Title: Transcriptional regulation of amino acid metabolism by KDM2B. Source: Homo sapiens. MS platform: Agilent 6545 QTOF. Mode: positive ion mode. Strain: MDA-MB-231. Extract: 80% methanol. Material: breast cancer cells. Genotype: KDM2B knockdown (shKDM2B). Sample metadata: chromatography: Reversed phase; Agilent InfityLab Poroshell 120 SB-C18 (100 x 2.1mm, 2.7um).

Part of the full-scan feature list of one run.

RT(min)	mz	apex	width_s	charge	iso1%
8.01	888.7875	3.1e5	4	3	163
8.03	120.0807	5.0e5	6	-	-
8.03	803.3922	3.1e5	4	2	79
8.03	136.0615	2.1e5	6	-	-
8.04	285.9440	4.4e5	16	-	-
8.04	457.2517	2.3e5	4	2	57
8.06	688.2946	6.7e5	4	1	32
8.06	427.9110	2.2e5	14	1	19
8.06	177.1116	1.6e5	3	-	-
8.06	594.3332	1.5e5	4	2	47
8.07	285.6094	6.8e5	18	-	-
8.09	589.9933	2.1e5	4	3	84
8.09	332.1690	1.9e5	6	-	-
8.09	197.0101	1.8e5	11	-	-
8.09	308.7901	1.4e5	6	2	44
8.10	216.1485	1.7e5	9	2	23
8.11	848.3825	3.9e5	5	2	98
8.11	346.1856	1.8e5	77	-	-
8.11	483.2559	1.6e5	5	2	44
8.12	394.1784	4.9e5	4	1	20
8.13	466.2401	3.5e5	5	2	50
8.13	212.5979	3.2e5	4	-	-
8.13	382.1787	2.9e5	4	1	23
8.13	424.1888	1.4e5	4	-	-
8.14	410.1735	5.9e5	4	1	24
8.14	266.1591	1.9e5	16	-	-
8.16	174.1274	4.2e5	351	-	-
8.16	177.9800	2.8e5	396	-	-
8.16	183.1009	2.2e5	209	-	-
8.16	215.1534	1.7e5	55	-	-
8.17	481.2099	2.2e5	4	1	24
8.18	756.3932	5.7e5	4	3	104
8.18	567.5459	2.3e5	3	2	73
8.18	567.7987	2.3e5	4	2	56
8.18	416.2479	1.8e5	4	-	-
8.19	129.1272	1.2e6	5	-	-
8.19	192.1956	1.1e6	5	1	13
8.19	236.1122	6.0e5	5	-	-
8.19	258.1519	2.8e5	4	2	31
8.19	264.1434	2.7e5	6	-	-
8.20	475.2390	4.0e5	5	1	21
8.20	717.1112	2.6e5	4	2	47
8.20	716.8607	2.1e5	4	2	101
8.20	332.2062	1.7e5	7	-	-
8.20	269.1378	1.5e5	26	-	-
8.22	364.2316	2.5e5	20	-	-
8.22	955.4769	1.5e5	4	3	130
8.24	218.1379	3.8e5	32	-	-
8.24	136.0616	2.1e5	16	-	-
8.24	777.8828	1.5e5	4	-	-
8.25	599.3435	3.4e5	5	2	69
8.25	306.2264	2.8e5	15	1	14
8.25	332.1690	2.0e5	3	1	17
8.25	249.7445	1.8e5	53	-	-
8.26	257.1848	5.7e5	6	-	-
8.27	334.1849	2.3e5	68	-	-
8.29	360.2010	2.3e5	24	1	20
8.29	904.6255	2.2e5	4	-	-
8.29	490.2841	1.9e5	5	1	20
8.30	459.2793	3.0e5	4	1	23
8.30	504.3376	2.2e5	4	1	26
8.30	342.2380	1.7e5	4	-	-
8.30	520.3134	1.7e5	4	-	-
8.30	904.4261	1.6e5	4	-	-
8.30	1130.5267	1.6e5	6	-	-
8.31	529.2293	8.1e5	4	1	30
8.31	1037.4999	7.0e5	4	-	-
8.31	1037.2462	4.9e5	4	2	108
8.31	830.1992	4.6e5	6	-	-
8.31	392.1613	4.4e5	4	-	-
8.31	830.0000	4.1e5	4	-	-
8.31	830.3987	3.7e5	7	-	-
8.31	1037.9956	3.1e5	6	-	-
8.31	830.5985	2.7e5	8	-	-
8.31	829.8020	2.0e5	4	-	-
8.31	904.8270	1.9e5	5	-	-
8.31	153.0907	1.9e5	113	-	-
8.32	571.2957	7.6e5	5	2	55
8.32	1036.9990	1.7e5	6	-	-
8.33	451.2549	8.0e5	5	1	24
8.36	859.9176	3.1e5	4	2	62
8.36	860.1686	3.0e5	4	-	-
8.36	129.0909	1.5e5	119	-	-
8.36	688.3370	1.5e5	4	-	-
8.36	830.7996	1.4e5	8	-	-
8.37	226.1581	5.3e5	6	-	-
8.37	348.1929	2.7e5	3	-	-
8.37	759.3709	2.4e5	6	-	-
8.38	948.4606	1.2e6	4	1	8
8.38	948.2114	1.2e6	5	2	63
8.38	758.9692	5.6e5	6	-	-
8.38	947.9622	5.4e5	5	-	-
8.38	948.9630	5.3e5	6	-	-
8.38	758.7707	4.6e5	5	-	-
8.38	759.1719	3.8e5	4	-	-
8.38	758.5723	3.1e5	4	1	42
8.38	360.2364	2.5e5	3	1	25
8.38	559.5539	1.7e5	5	2	45
8.38	859.6688	1.5e5	4	1	83
8.38	460.1193	1.4e5	5	-	-
8.39	313.1536	1.0e6	4	1	22
8.39	745.4012	4.9e5	6	3	130
8.39	446.7291	2.5e5	4	2	50
8.39	139.0750	1.8e5	8	-	-
8.39	292.1743	1.6e5	49	-	-
8.40	276.1437	5.9e5	13	1	13
8.40	290.1949	5.5e5	25	1	17
8.40	182.1898	3.1e5	6	-	-
8.40	700.3930	2.0e5	6	2	97
8.42	546.3075	9.6e5	5	2	57
8.42	249.2429	7.4e5	62	-	-
8.42	304.1746	7.4e5	13	1	15
8.42	364.2219	4.3e5	4	1	18
8.44	684.7845	3.8e5	4	2	66
8.44	332.6562	3.7e5	54	-	-
8.44	438.2294	3.2e5	4	1	25
8.44	692.7825	2.7e5	4	2	71
8.44	176.1430	2.4e5	84	-	-
8.44	111.0804	2.4e5	48	-	-
8.44	699.7888	1.6e5	4	-	-
8.45	204.1223	7.5e5	6	1	11
8.45	192.1224	3.0e5	10	-	-
8.45	203.1272	2.0e5	18	-	-
8.45	139.1113	1.7e5	12	-	-
8.45	635.5278	1.6e5	2	-	-
8.45	316.1746	1.5e5	18	-	-
8.45	466.2622	1.5e5	4	-	-
8.45	635.7295	1.4e5	3	-	-
8.46	249.4933	4.8e5	59	-	-
8.46	497.4782	2.3e5	52	2	78
8.46	732.3690	1.9e5	4	3	124
8.46	794.4085	1.9e5	4	2	51
8.46	794.1596	1.8e5	6	2	120
8.47	549.7804	2.5e5	4	-	-
8.47	549.5302	1.8e5	4	-	-
8.47	168.1743	1.4e5	11	-	-
8.49	201.1116	1.8e5	39	-	-
8.49	585.3126	1.7e5	4	3	95
8.50	205.0025	5.8e5	347	-	-
8.52	128.1068	4.7e5	382	-	-
8.52	136.0614	2.0e5	13	-	-
8.53	276.1797	3.3e5	11	-	-
8.55	109.1013	4.0e5	6	-	-
8.55	544.9584	1.9e5	6	3	91
8.57	374.2165	1.8e5	57	-	-
8.58	589.9840	1.8e5	4	3	101
8.58	219.1486	1.4e5	6	-	-
8.59	332.2062	3.7e5	68	-	-
8.60	657.7271	1.3e6	4	3	118
8.60	493.5490	3.8e5	4	2	64
8.60	360.2366	3.5e5	6	1	20
8.60	434.2733	2.0e5	16	1	30
8.60	406.2430	1.7e5	16	1	28
8.60	575.1294	1.6e5	5	1	33
8.62	493.7987	4.3e5	4	-	-
8.64	794.8903	2.5e5	4	2	95
8.65	530.2617	2.5e5	5	3	111
8.66	686.8877	4.2e5	5	2	110
8.66	458.5940	2.5e5	5	-	-
8.66	503.3055	2.0e5	5	1	21
8.66	915.5116	1.7e5	6	3	168
8.66	458.2604	1.7e5	6	-	-
8.68	549.9117	6.1e5	6	-	-
8.68	687.1382	5.3e5	6	2	53
8.68	550.1130	5.0e5	5	-	-
8.68	549.7100	3.9e5	5	-	-
8.68	550.3125	3.0e5	5	-	-
8.68	458.4266	2.8e5	5	3	63
8.68	288.1800	2.4e5	7	-	-
8.68	652.3122	2.2e5	5	3	130
8.68	136.0213	2.1e5	16	-	-
8.68	453.7360	1.8e5	4	2	57
8.68	461.2718	1.5e5	5	2	56
8.68	299.9596	1.4e5	32	-	-
8.69	190.1070	1.5e5	6	-	-
8.70	471.2792	4.7e5	4	1	27
8.70	232.1538	3.0e5	30	-	-
8.71	257.1487	1.0e6	5	-	-
8.71	167.0223	2.7e5	13	-	-
8.71	382.0980	2.2e5	5	2	29
8.71	299.6249	2.1e5	29	-	-
8.72	761.1914	2.0e5	5	1	32
8.73	238.1068	4.3e5	5	-	-
8.73	529.2641	1.6e5	4	-	-
8.75	274.2004	7.1e5	11	1	17
8.75	246.1693	6.6e5	13	1	15
8.75	229.1430	2.0e5	11	-	-
8.75	330.1898	1.9e5	37	-	-
8.76	160.0051	3.5e5	99	-	-
8.76	595.8025	3.5e5	4	-	-
8.76	366.1745	3.3e5	5	1	17
8.76	668.1028	2.9e5	5	2	41
8.76	595.5512	2.3e5	3	2	68
8.76	793.7335	2.0e5	5	3	112
8.76	667.8493	1.7e5	6	2	100
8.76	890.1330	1.7e5	6	3	126
8.77	599.8011	2.2e5	4	-	-
8.78	350.2066	8.9e5	5	1	20
8.78	276.1437	4.0e5	11	1	12
8.78	143.1064	2.1e5	88	-	-
8.78	599.5485	1.8e5	5	2	112
8.78	799.0631	1.6e5	4	3	119
8.79	288.1949	2.4e5	12	-	-
8.81	344.2539	4.3e5	4	1	17
8.81	730.6456	3.3e5	4	2	55
8.81	97.0651	2.7e5	244	-	-
8.81	730.3967	1.7e5	6	2	131
8.82	194.1172	4.8e5	360	-	-
8.82	235.1686	1.7e5	128	-	-
8.82	460.1203	1.6e5	5	1	23
8.83	335.1050	6.6e5	5	-	-
8.83	380.1632	6.3e5	5	1	21
8.83	160.0423	6.2e5	4	-	-
8.83	659.6543	4.1e5	4	3	125
8.83	272.1305	3.9e5	4	1	20
8.83	316.2247	2.3e5	15	-	-
8.83	289.1753	1.6e5	4	-	-
8.84	664.9857	2.8e5	5	3	122
8.84	499.2546	2.2e5	5	1	35
8.84	360.2366	1.8e5	15	-	-
8.86	418.2424	1.7e5	18	-	-
8.88	290.1950	1.7e5	7	-	-
8.88	390.2113	1.6e5	47	-	-
8.89	240.0069	1.6e5	5	-	-
8.90	826.3957	2.6e5	4	2	67
8.90	272.0337	2.4e5	4	-	-
8.90	826.1468	1.6e5	5	2	155
8.90	331.6799	1.5e5	4	-	-
8.91	276.1797	2.5e5	3	-	-
8.92	167.1063	2.4e5	28	-	-
8.94	284.6652	8.9e5	4	2	29
8.94	568.3226	1.9e5	4	1	34
8.95	583.5568	8.2e5	4	1	9
8.95	583.3064	6.5e5	4	2	86
8.95	777.4074	4.1e5	4	3	114
8.95	584.0588	2.3e5	5	-	-
8.95	274.1643	2.1e5	87	-	-
8.96	587.5569	2.9e5	6	2	52
8.96	587.3052	2.5e5	5	2	90
8.96	782.7375	2.4e5	4	3	110
8.96	726.9100	1.7e5	5	2	103
8.96	153.1271	1.6e5	8	-	-
8.96	467.0473	1.4e5	6	-	-
8.97	258.1694	5.1e5	6	-	-
8.97	303.2271	3.7e5	5	-	-
8.97	276.1253	3.7e5	3	1	17
8.98	366.2011	1.3e6	4	1	19
8.98	290.1586	1.8e5	18	-	-
8.99	644.7977	5.2e5	4	2	68
8.99	697.3721	2.3e5	4	-	-
8.99	653.3098	2.0e5	4	2	62
8.99	697.1214	1.6e5	4	2	78
8.99	701.6208	1.6e5	4	-	-
8.99	664.3444	1.6e5	4	2	68
8.99	316.1741	1.5e5	8	-	-
8.99	701.3699	1.4e5	4	2	68
9.01	830.4424	4.0e5	5	3	143
9.01	364.2316	3.3e5	9	1	15
9.01	336.2002	2.4e5	12	1	15
9.02	182.0230	4.1e5	27	-	-
9.02	107.0524	2.6e5	4	-	-
9.02	481.2098	2.5e5	5	1	25
9.05	362.2160	3.6e5	16	1	20
9.05	774.8870	3.6e5	4	-	-
9.05	628.8260	3.5e5	4	2	45
9.05	628.5756	3.5e5	4	2	83
9.05	774.3856	2.1e5	4	1	50
9.05	374.2095	1.8e5	3	-	-
9.05	259.2381	1.7e5	5	2	31
9.07	376.2249	7.0e5	4	1	17
9.07	774.6365	3.4e5	4	2	68
9.07	334.1848	3.3e5	15	1	16
9.07	837.7630	2.4e5	4	3	155
9.07	799.7357	1.6e5	4	3	140
9.07	360.2009	1.6e5	8	1	18
9.07	369.2338	1.5e5	4	-	-
9.08	204.1014	2.5e5	4	-	-
9.08	94.0653	1.4e5	304	-	-
9.09	352.2323	3.0e5	13	1	17
9.10	291.1149	6.5e5	4	-	-
9.10	117.1022	4.1e5	93	-	-
9.10	166.9846	2.7e5	34	-	-
9.10	466.5723	2.6e5	5	3	86
9.10	136.0614	2.0e5	12	-	-
9.11	699.3553	3.2e5	5	2	78
9.11	130.1589	2.5e5	126	-	-
9.11	474.7432	2.3e5	5	2	57
9.12	257.0911	2.7e5	6	-	-
9.12	575.1295	2.6e5	4	1	29
9.12	286.2007	1.4e5	21	-	-
9.14	536.3076	2.6e5	5	1	23
9.14	651.0040	1.8e5	3	-	-
9.16	190.1797	7.7e5	6	-	-
9.16	278.1931	7.4e5	5	-	-
9.16	233.1898	4.9e5	5	-	-
9.16	276.0644	4.6e5	5	-	-
9.16	245.0460	3.8e5	5	-	-
9.16	277.1968	3.7e5	5	-	-
9.16	81.0703	2.8e5	6	-	-
9.16	94.0416	1.9e5	4	-	-
9.16	261.1000	1.8e5	5	-	-
9.16	722.8377	1.6e5	4	2	88
9.16	229.0741	1.4e5	4	-	-
9.17	167.1036	8.2e5	5	-	-
9.17	189.1288	4.9e5	5	-	-
9.17	107.0857	4.3e5	6	-	-
9.17	360.2366	2.0e5	12	-	-
9.17	714.3236	1.7e5	4	2	80
9.18	215.0697	7.8e5	9	1	15
9.18	169.0855	2.6e5	8	-	-
9.18	809.9057	2.3e5	4	2	144
9.18	341.3197	1.7e5	22	3	67
9.18	1079.8728	1.6e5	2	-	-
9.19	810.1572	3.1e5	5	2	75
9.19	562.2484	2.8e5	5	2	74
9.19	648.5256	1.7e5	4	-	-
9.19	250.1279	1.5e5	7	-	-
9.19	648.3262	1.5e5	4	-	-
9.22	515.1688	3.3e5	6	1	28
9.22	155.1174	3.1e5	20	-	-
9.23	303.2271	3.1e5	6	-	-
9.23	209.2007	1.9e5	7	-	-
9.23	139.0750	1.4e5	52	-	-
9.24	453.3419	2.7e5	5	1	18
9.25	344.2539	5.1e5	4	1	17
9.28	608.3851	9.3e5	5	1	25
9.28	313.2087	6.1e5	5	2	31
9.28	381.6017	3.2e5	5	-	-
9.29	702.3703	1.3e6	6	2	128
9.29	562.0964	7.8e5	7	1	12
9.29	703.1212	7.8e5	6	-	-
9.29	562.7000	6.3e5	6	-	-
9.29	936.1562	5.8e5	6	3	175
9.29	761.1917	4.2e5	5	1	38
9.29	562.8999	2.9e5	7	-	-
9.29	426.1682	2.2e5	5	1	25
9.29	468.5830	1.6e5	6	2	53
9.30	381.1109	1.3e6	7	1	18
9.30	562.4979	1.2e6	6	-	-
9.30	103.0755	8.4e5	201	-	-
9.30	745.7107	3.9e5	5	3	109
9.30	262.2006	3.2e5	5	1	18
9.30	222.2059	2.3e5	5	-	-
9.30	468.7492	2.1e5	6	-	-
9.30	1080.0571	2.0e5	4	2	116
9.31	153.1271	1.7e5	16	-	-
9.32	166.9845	2.6e5	8	-	-
9.32	582.6530	1.8e5	6	3	112
9.34	642.1890	1.1e6	11	1	29
9.35	809.0801	6.8e5	4	3	153
9.35	229.1907	2.6e5	8	-	-
9.35	130.9874	1.6e5	295	-	-
9.35	819.0817	1.4e5	4	3	127
9.36	814.4104	5.0e5	4	3	110
9.36	515.1683	4.0e5	6	1	29
9.36	262.1643	2.9e5	5	1	10
9.37	355.2189	2.1e5	5	2	37
9.38	290.1949	2.2e5	24	-	-
9.39	299.1483	4.6e5	5	-	-
9.39	316.1746	3.2e5	7	1	17
9.39	699.3794	1.8e5	4	3	99
9.41	344.2056	2.8e5	13	1	19
9.41	136.0615	1.8e5	11	-	-
9.41	204.1049	1.8e5	6	-	-
9.41	595.2964	1.5e5	3	2	43
9.42	321.5975	4.4e5	8	2	40
9.42	758.9189	4.2e5	4	-	-
9.42	759.1679	3.8e5	5	-	-
9.42	758.6671	2.1e5	5	1	77
9.42	759.4197	1.9e5	5	-	-
9.42	481.1747	1.7e5	4	-	-
9.43	228.1585	3.9e5	6	-	-
9.43	273.2164	2.2e5	5	-	-
9.44	184.1327	2.4e5	7	-	-
9.45	169.1329	6.2e5	15	-	-
9.45	202.1430	4.0e5	7	1	16
9.45	182.0229	3.8e5	261	-	-
9.45	247.2010	3.3e5	7	-	-
9.45	842.7560	2.9e5	3	3	119
9.45	636.3174	2.4e5	5	2	100
9.45	504.9131	2.1e5	4	3	85
9.45	136.0213	1.8e5	10	-	-
9.45	503.2680	1.5e5	4	3	79
9.47	632.5700	4.1e5	4	-	-
9.47	632.3180	3.5e5	5	2	99
9.47	636.5680	3.2e5	5	2	44
9.47	288.1800	2.6e5	7	-	-
9.47	848.0867	2.0e5	4	3	123
9.47	640.0713	2.0e5	4	2	51
9.47	639.8201	1.6e5	4	2	103
9.47	756.8668	1.6e5	4	2	54
9.48	280.1748	3.7e5	6	-	-
9.49	245.1377	3.6e5	6	-	-
9.50	702.6974	1.4e6	5	3	109
9.50	325.1201	6.0e5	5	1	13
9.50	182.9846	2.8e5	93	-	-
9.51	135.0801	5.8e5	4	-	-
9.51	251.1846	2.4e5	11	-	-
9.51	191.1536	2.2e5	286	-	-
9.51	153.0907	2.1e5	9	-	-
